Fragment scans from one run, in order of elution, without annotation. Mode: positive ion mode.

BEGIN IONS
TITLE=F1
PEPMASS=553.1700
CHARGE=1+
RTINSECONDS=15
84.009 49
104.107 999
180.904 49
185.960 109
196.877 52
201.934 87
212.853 98
221.018 53
236.992 213
280.091 56
296.065 599
345.807 48
END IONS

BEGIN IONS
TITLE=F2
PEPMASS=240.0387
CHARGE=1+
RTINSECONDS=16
74.006 17
74.024 43
120.011 105
122.027 62
151.984 111
153.999 12
166.002 129
178.000 9
181.047 16
184.013 424
185.013 17
192.017 19
210.028 35
222.028 31
223.012 15
240.039 999
END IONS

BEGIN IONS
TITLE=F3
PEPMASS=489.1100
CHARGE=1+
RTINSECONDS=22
70.065 47
112.051 61
131.845 48
150.053 50
184.074 947
236.168 60
264.040 999
360.061 102
END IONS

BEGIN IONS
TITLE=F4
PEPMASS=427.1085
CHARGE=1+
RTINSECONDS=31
70.065 74
90.945 57
97.028 68
103.963 69
136.062 475
159.028 999
200.932 137
206.895 89
249.045 70
254.836 74
291.070 163
324.078 371
330.764 74
340.074 717
END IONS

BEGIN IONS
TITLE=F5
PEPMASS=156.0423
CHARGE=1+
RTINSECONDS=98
70.958 18
72.937 125
74.097 177
75.069 11
88.969 17
90.948 55
108.958 16
113.964 196
130.063 103
131.974 73
132.958 119
150.969 83
156.042 999
END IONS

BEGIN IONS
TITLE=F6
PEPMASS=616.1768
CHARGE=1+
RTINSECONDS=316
70.066 19
86.097 17
166.951 12
498.151 163
499.153 17
557.164 546
558.168 102
616.178 999
END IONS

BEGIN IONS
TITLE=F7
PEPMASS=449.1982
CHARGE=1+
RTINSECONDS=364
64.922 53
70.944 47
72.995 44
91.931 67
113.133 60
136.931 128
154.942 443
172.953 906
190.963 252
210.969 413
228.978 479
349.849 60
393.167 90
431.188 70
449.198 999
END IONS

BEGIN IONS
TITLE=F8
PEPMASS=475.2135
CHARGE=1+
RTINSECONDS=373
104.062 27
136.931 65
154.942 300
172.953 487
186.805 27
190.963 112
210.968 316
225.023 28
228.941 30
228.979 341
246.989 32
321.211 65
339.222 157
401.175 40
419.186 52
431.954 33
457.204 220
475.213 999
END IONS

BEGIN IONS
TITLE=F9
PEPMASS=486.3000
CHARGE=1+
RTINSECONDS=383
74.035 37
89.123 42
145.997 59
146.982 73
176.992 391
313.274 97
425.245 102
443.254 999
444.261 79
END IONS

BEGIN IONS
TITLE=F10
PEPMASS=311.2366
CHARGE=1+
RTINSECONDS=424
55.055 123
57.034 70
67.055 156
69.070 283
81.070 250
83.086 228
95.086 200
97.101 139
107.086 78
121.101 75
135.117 120
159.081 150
169.101 70
171.117 72
223.148 69
267.211 72
293.226 393
311.234 999
END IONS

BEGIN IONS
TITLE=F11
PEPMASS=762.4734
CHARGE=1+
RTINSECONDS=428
332.144 29
333.153 77
334.159 229
335.167 999
336.170 101
337.276 58
378.185 24
525.373 23
END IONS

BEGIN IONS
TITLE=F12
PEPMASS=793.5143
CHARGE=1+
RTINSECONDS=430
84.081 30
86.097 42
319.194 925
320.196 42
337.205 999
338.211 66
393.233 349
439.235 53
489.730 34
589.965 42
END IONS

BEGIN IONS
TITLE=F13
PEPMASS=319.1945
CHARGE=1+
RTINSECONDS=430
56.965 95
79.037 74
81.070 63
232.835 76
319.194 999
END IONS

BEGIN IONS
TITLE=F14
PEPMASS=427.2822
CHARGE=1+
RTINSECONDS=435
85.029 673
155.178 74
155.889 68
293.988 73
427.282 999
END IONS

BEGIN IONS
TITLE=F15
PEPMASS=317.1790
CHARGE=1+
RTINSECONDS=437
55.947 19
56.965 43
64.895 25
71.952 23
118.077 28
146.098 25
146.997 25
207.885 35
235.951 31
251.172 28
278.139 25
317.178 999
END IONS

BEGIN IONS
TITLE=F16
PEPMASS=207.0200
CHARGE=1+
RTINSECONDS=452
115.964 999
116.973 41
133.975 342
165.991 78
184.002 138
END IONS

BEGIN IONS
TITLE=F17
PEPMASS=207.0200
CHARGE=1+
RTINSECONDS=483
115.964 999
116.972 32
133.975 362
156.992 26
165.992 74
184.003 104
END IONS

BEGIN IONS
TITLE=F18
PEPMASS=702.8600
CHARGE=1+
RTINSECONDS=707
90.977 514
158.964 579
226.952 999
294.938 40
362.927 127
END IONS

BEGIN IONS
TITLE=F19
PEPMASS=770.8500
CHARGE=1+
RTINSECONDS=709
90.977 495
115.966 21
158.964 511
191.000 27
226.952 999
230.946 23
294.939 36
362.926 204
550.920 24
END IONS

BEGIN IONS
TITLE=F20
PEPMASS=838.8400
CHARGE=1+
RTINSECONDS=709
64.978 44
90.977 571
156.076 42
158.964 519
226.952 999
362.927 188
430.915 69
624.900 40
END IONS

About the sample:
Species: Mus musculus
Acquired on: Q Exactive
Preparation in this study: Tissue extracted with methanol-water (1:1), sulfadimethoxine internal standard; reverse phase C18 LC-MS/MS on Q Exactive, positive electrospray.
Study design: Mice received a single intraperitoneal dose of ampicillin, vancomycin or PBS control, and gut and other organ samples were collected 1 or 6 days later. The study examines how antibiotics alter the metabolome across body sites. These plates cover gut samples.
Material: colon
Method: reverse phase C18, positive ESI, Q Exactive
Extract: methanol-water (1:1)
Title: ABX 3D Mouse Plates 1-16
